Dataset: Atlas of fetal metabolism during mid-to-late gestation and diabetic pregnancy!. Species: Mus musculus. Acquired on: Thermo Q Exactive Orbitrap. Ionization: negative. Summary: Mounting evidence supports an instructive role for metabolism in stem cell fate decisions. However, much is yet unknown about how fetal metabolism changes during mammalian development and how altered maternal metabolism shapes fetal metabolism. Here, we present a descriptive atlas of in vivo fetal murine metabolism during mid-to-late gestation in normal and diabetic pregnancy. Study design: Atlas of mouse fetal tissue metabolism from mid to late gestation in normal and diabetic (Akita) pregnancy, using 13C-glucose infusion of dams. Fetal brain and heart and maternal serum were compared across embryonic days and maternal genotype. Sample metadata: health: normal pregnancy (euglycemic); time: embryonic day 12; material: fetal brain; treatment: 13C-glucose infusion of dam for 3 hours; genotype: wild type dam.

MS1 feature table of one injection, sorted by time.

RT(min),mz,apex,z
3.88,191.074,3.2e4,-
3.88,163.038,2.1e4,-
3.88,203.031,2.1e4,-
3.88,192.077,1.6e4,-
3.93,235.071,7.3e4,-
3.93,199.037,6.3e4,-
3.93,164.056,3.8e4,-
3.93,202.070,3.0e4,-
3.93,110.034,2.9e4,-
3.93,206.011,2.8e4,-
3.93,180.065,1.6e4,-
3.93,143.052,1.4e4,-
3.93,197.956,1.3e4,-
3.98,89.010,1.6e5,-
3.98,147.043,8.0e4,-
3.98,350.107,7.0e4,-
3.98,201.056,6.6e4,-
3.98,74.023,3.3e4,-
3.98,258.077,3.0e4,-
3.98,234.097,2.8e4,-
3.98,353.113,2.7e4,-
3.98,182.996,2.7e4,-
3.98,103.050,2.3e4,-
3.98,392.136,2.1e4,-
3.98,279.066,2.0e4,-
3.98,248.052,2.0e4,-
3.98,411.107,1.9e4,-
3.98,169.026,1.7e4,-
3.98,126.018,1.6e4,-
3.98,230.985,1.4e4,-
4.03,193.060,1.2e5,-
4.03,410.085,8.7e4,1
4.03,92.039,7.4e4,-
4.03,270.974,6.2e4,-
4.03,253.085,4.3e4,-
4.03,93.037,3.7e4,-
4.03,217.051,3.5e4,-
4.03,408.139,3.3e4,-
4.03,249.148,3.3e4,-
4.03,291.994,3.0e4,-
4.03,169.121,2.9e4,-
4.03,192.996,2.4e4,-
4.03,138.940,2.1e4,-
4.03,208.060,2.0e4,-
4.03,160.948,1.7e4,-
4.03,298.912,1.6e4,-
4.03,404.129,1.6e4,-
4.09,90.016,1.3e5,-
4.09,188.050,7.7e4,-
4.09,296.098,7.2e4,-
4.09,88.956,5.2e4,-
4.09,115.019,4.6e4,-
4.09,412.101,4.2e4,-
4.09,338.035,4.1e4,-
4.09,119.044,3.7e4,-
4.09,192.064,2.9e4,-
4.09,133.029,2.8e4,-
4.09,266.009,2.7e4,-
4.09,330.128,2.6e4,-
4.09,355.096,2.4e4,-
4.09,182.978,2.3e4,-
4.09,211.007,1.6e4,-
4.09,85.003,1.5e4,-
4.14,92.042,2.2e5,-
4.14,92.010,1.4e5,-
4.14,92.038,1.2e5,-
4.14,288.984,1.1e5,-
4.14,233.082,8.5e4,-
4.14,243.061,6.4e4,-
4.14,122.966,6.2e4,-
4.14,503.215,5.2e4,-
4.14,359.123,4.2e4,-
4.14,125.023,3.9e4,-
4.14,183.028,3.6e4,-
4.14,287.988,3.4e4,-
4.14,410.154,2.6e4,-
4.14,421.166,2.5e4,-
4.14,361.148,2.4e4,-
4.14,165.021,2.0e4,-
4.20,206.045,1.4e5,-
4.20,250.035,1.2e5,-
4.20,217.034,1.1e5,-
4.20,92.026,1.1e5,-
4.20,224.021,9.4e4,-
4.20,377.140,7.1e4,-
4.20,184.966,5.3e4,-
4.20,148.060,5.2e4,-
4.20,188.937,4.7e4,-
4.20,215.045,3.9e4,-
4.20,166.956,3.6e4,-
4.20,272.017,3.5e4,-
4.20,485.204,3.2e4,-
4.20,328.043,2.9e4,-
4.20,232.086,2.9e4,-
4.20,182.944,2.8e4,-
4.20,258.919,2.8e4,-
4.20,168.057,2.4e4,-
4.20,227.085,2.1e4,-
4.20,182.948,1.9e4,-
4.20,223.107,1.3e4,-
4.25,92.009,1.4e5,-
4.25,172.956,1.1e5,-
4.25,89.044,1.1e5,-
4.25,92.020,9.6e4,-
4.25,223.038,8.5e4,-
4.25,92.045,7.6e4,-
4.25,239.038,6.5e4,-
4.25,182.969,6.0e4,-
4.25,90.003,5.1e4,-
4.25,174.039,4.7e4,-
4.25,145.012,4.3e4,-
4.25,172.060,3.6e4,-
4.25,210.079,2.7e4,-
4.25,154.945,2.4e4,-
4.25,162.021,2.4e4,-
4.25,276.930,2.3e4,-
4.25,240.142,2.3e4,-
4.25,190.143,2.1e4,-
4.25,213.184,1.7e4,-
4.25,209.089,1.5e4,-
4.30,91.038,2.1e5,-
4.30,360.069,1.8e5,1
4.30,221.010,1.3e5,-
4.30,90.017,1.2e5,-
4.30,90.036,6.6e4,-
4.30,174.075,6.0e4,-
4.30,96.976,5.8e4,-
4.30,181.016,4.6e4,-
4.30,149.054,4.0e4,-
4.30,219.076,3.7e4,-
4.30,229.092,2.2e4,-
4.30,415.181,2.0e4,-
4.30,157.011,1.9e4,-
4.36,298.022,1.9e5,-
4.36,135.029,1.7e5,-
4.36,226.082,1.1e5,-
4.36,396.069,7.8e4,-
4.36,79.955,7.6e4,-
4.36,398.085,7.2e4,-
4.36,166.060,4.7e4,-
4.36,130.069,3.8e4,-
4.36,122.071,3.2e4,-
4.36,235.038,3.2e4,-
4.36,164.034,3.1e4,-
4.36,215.091,2.5e4,-
4.36,154.024,2.1e4,-
4.36,310.128,2.0e4,-
4.36,260.128,1.9e4,-
4.36,163.023,1.4e4,-
4.41,207.076,2.2e5,1
4.41,173.982,7.1e4,-
4.41,363.088,5.0e4,-
4.41,130.090,4.0e4,-
4.41,144.044,3.4e4,-
4.41,184.071,3.2e4,-
4.41,324.164,3.2e4,-
4.41,322.112,2.7e4,-
4.41,256.092,2.0e4,-
4.46,270.100,1.0e5,-
4.46,201.111,6.5e4,-
4.46,197.020,6.4e4,-
4.46,151.995,3.7e4,-
4.46,272.107,3.3e4,-
4.46,350.096,2.2e4,-
4.46,160.948,1.9e4,-
4.46,114.956,1.5e4,-
4.46,236.076,1.4e4,-
4.52,308.072,1.3e5,-
4.52,306.056,1.1e5,-
4.52,236.978,1.1e5,-
4.52,533.225,5.4e4,1
4.52,235.952,4.9e4,-
4.52,196.071,4.7e4,-
4.52,142.085,3.4e4,-
4.52,286.089,3.2e4,-
4.52,131.044,2.9e4,-
4.52,205.089,2.7e4,-
4.52,131.083,2.6e4,-
4.52,339.121,2.4e4,-
4.52,248.056,1.6e4,-
4.52,370.090,1.5e4,-
4.52,112.997,1.3e4,-
4.57,158.117,2.4e5,1
4.57,273.075,1.3e5,-
4.57,176.055,1.1e5,1
4.57,220.091,1.0e5,1
4.57,280.077,9.7e4,-
4.57,300.118,5.7e4,-
4.57,130.102,5.1e4,-
4.57,411.125,4.6e4,-
4.57,281.097,4.5e4,-
4.57,130.125,4.4e4,-
4.57,444.196,4.2e4,-
4.57,213.011,3.8e4,-
4.57,251.030,3.4e4,-
4.57,101.979,3.4e4,-
4.57,142.994,3.1e4,-
4.57,150.015,3.0e4,-
4.57,256.066,2.8e4,-
4.57,310.095,2.6e4,-
4.57,267.082,2.5e4,-
4.57,130.013,2.5e4,-
4.57,283.087,2.4e4,-
4.57,231.097,2.4e4,-
4.57,185.091,2.2e4,-
4.57,265.103,2.2e4,-
4.57,467.221,2.0e4,-
4.57,551.204,1.7e4,-
4.57,128.050,1.3e4,-
4.62,152.008,1.1e5,-
4.62,348.089,7.8e4,-
4.62,236.003,6.4e4,-
4.62,136.006,6.1e4,-
4.62,250.067,5.4e4,-
4.62,123.987,2.6e4,-
4.62,239.986,2.5e4,-
4.62,151.024,1.7e4,-
4.62,183.101,1.5e4,-
4.62,94.990,1.4e4,-
4.62,130.093,1.4e4,-
4.62,218.065,1.3e4,-
4.67,264.107,2.4e5,1
4.67,129.037,1.8e5,-
4.67,112.022,7.4e4,-
4.67,182.955,7.3e4,-
4.67,220.117,4.9e4,-
4.67,130.081,4.7e4,-
4.67,182.944,2.5e4,-
4.67,184.951,2.3e4,-
4.67,130.106,2.0e4,-
4.67,166.045,1.9e4,-
4.73,156.011,1.7e5,-
4.73,157.015,8.6e4,-
4.73,184.096,5.5e4,-
4.73,179.065,4.2e4,-
4.73,229.006,3.8e4,-
4.73,131.008,3.0e4,-
4.73,112.013,2.7e4,-
4.73,207.024,2.6e4,-
4.73,113.025,2.3e4,-
4.73,584.300,2.3e4,-
4.73,418.181,2.1e4,-
4.73,256.058,1.7e4,-
4.73,178.053,1.4e4,-
4.73,235.091,1.3e4,-
4.73,125.898,1.3e4,-
4.73,141.054,1.1e4,-
4.78,390.132,1.3e5,1
4.78,195.043,9.8e4,1
4.78,144.974,8.7e4,-
4.78,253.048,7.1e4,-
4.78,209.040,5.2e4,-
4.78,231.022,4.9e4,-
4.78,381.186,3.0e4,-
4.78,127.049,2.8e4,-
4.78,489.200,2.6e4,-
4.78,233.020,2.6e4,-
4.78,158.018,2.2e4,-
4.78,215.102,2.1e4,-
4.78,266.062,2.0e4,-
4.78,355.116,1.9e4,-
4.78,162.075,1.9e4,-
4.78,278.123,1.9e4,-
4.78,211.107,1.7e4,-
4.78,471.189,1.7e4,-
4.78,245.113,1.4e4,-
4.78,264.159,1.2e4,-
4.83,82.028,9.2e4,-
4.83,291.082,7.0e4,-
4.83,283.132,6.0e4,-
4.83,342.121,5.6e4,-
4.83,95.023,5.3e4,-
4.83,188.034,5.1e4,-
4.83,296.072,4.2e4,-
4.83,244.030,4.2e4,-
4.83,100.039,3.7e4,-
4.83,289.066,3.5e4,-
4.83,265.121,2.9e4,-
4.83,317.099,2.5e4,-
4.83,148.036,2.4e4,-
4.83,198.053,2.2e4,-
4.83,187.083,1.7e4,-
4.83,148.023,1.6e4,-
4.83,138.986,1.2e4,-
4.83,176.091,1.1e4,-
4.89,139.013,1.8e5,-
4.89,150.038,1.5e5,-
4.89,149.054,6.3e4,-
4.89,293.097,6.0e4,-
4.89,104.034,5.2e4,-
4.89,168.026,4.7e4,-
4.89,182.011,4.6e4,-
4.89,153.029,2.8e4,-
4.89,148.000,2.3e4,-
4.89,144.023,2.3e4,-
4.89,232.024,1.9e4,-
4.89,70.028,1.6e4,-
4.89,185.055,1.5e4,-
4.94,267.072,1.7e5,1
4.94,74.023,1.4e5,-
4.94,126.903,7.1e4,-
4.94,134.080,4.8e4,-
4.94,146.050,4.5e4,-
4.94,233.076,4.2e4,-
4.94,406.196,3.2e4,-
4.94,134.026,2.9e4,-
4.94,143.044,2.4e4,-
4.94,357.132,2.3e4,-
4.94,380.129,2.1e4,-
4.94,84.044,1.9e4,-
4.94,244.117,1.7e4,-
4.94,155.106,1.6e4,-
4.94,201.086,1.5e4,-
4.99,320.160,1.6e5,1
4.99,203.066,1.5e5,1
4.99,192.032,9.5e4,1
4.99,209.022,4.1e4,-
4.99,146.026,3.6e4,-
4.99,171.039,2.8e4,-
4.99,166.060,2.2e4,-
4.99,274.079,2.0e4,-
4.99,176.000,1.9e4,-
4.99,378.113,1.5e4,-
4.99,262.143,1.2e4,-
5.04,155.044,1.4e5,-
5.04,225.063,1.4e5,1
5.04,185.020,1.0e5,-
5.04,337.042,9.1e4,1
5.04,414.168,8.0e4,-
5.04,182.055,6.1e4,-
5.04,404.165,4.0e4,-
5.04,180.032,3.9e4,-
5.04,632.169,1.4e4,-
5.04,265.056,1.4e4,-
5.04,177.039,1.3e4,-
5.09,346.089,1.4e5,-
5.09,102.018,7.2e4,-
5.09,137.034,5.0e4,-
5.09,242.042,2.9e4,-
5.09,338.071,2.3e4,-
5.09,230.102,2.3e4,-
5.09,284.014,2.1e4,-
5.09,241.037,2.0e4,-
5.09,158.044,1.7e4,-
5.09,141.065,1.6e4,-
5.09,347.016,1.5e4,-
5.09,206.076,1.3e4,-
5.09,329.122,1.2e4,-
5.14,199.068,1.7e5,-
5.14,259.128,1.7e5,1
5.14,199.110,9.3e4,-
5.14,403.110,8.4e4,-
5.14,316.115,8.2e4,-
5.14,433.120,7.9e4,-
5.14,161.007,7.5e4,-
5.14,389.083,7.5e4,-
5.14,199.009,7.3e4,-
5.14,373.052,5.1e4,-
5.14,337.078,4.5e4,-
5.14,437.167,4.1e4,-
5.14,199.051,3.6e4,-
5.14,459.172,2.7e4,-
5.14,184.987,2.0e4,-
5.14,215.054,1.8e4,-
5.14,371.084,1.8e4,-
5.14,426.110,1.6e4,-
5.19,303.010,1.1e5,-
5.19,225.032,9.2e4,-
5.19,80.973,9.1e4,-
5.19,407.066,8.9e4,-
5.19,99.007,7.6e4,-
5.19,357.068,7.0e4,-
5.19,390.078,6.1e4,-
5.19,325.034,6.1e4,-
5.19,516.158,4.1e4,-
5.19,399.107,3.8e4,-
5.19,78.957,3.6e4,-
5.19,434.157,2.8e4,-
5.19,422.141,2.6e4,-
5.19,121.049,2.6e4,-
5.19,537.085,2.3e4,-
5.19,224.036,2.3e4,-
5.19,167.033,2.0e4,-
5.19,602.195,2.0e4,-
5.19,94.991,1.9e4,-
5.19,77.013,1.8e4,-
5.19,172.996,1.5e4,-
5.19,221.117,1.3e4,-
5.19,214.069,1.1e4,-
5.24,136.039,1.3e5,-
5.24,199.044,1.0e5,-
5.24,293.113,8.9e4,1
5.24,199.048,7.5e4,-
5.24,182.971,7.4e4,-
5.24,199.056,5.5e4,-
5.24,113.034,5.5e4,-
5.24,199.073,5.4e4,-
5.24,236.992,4.3e4,-
5.24,154.049,4.0e4,-
5.24,477.057,3.9e4,-
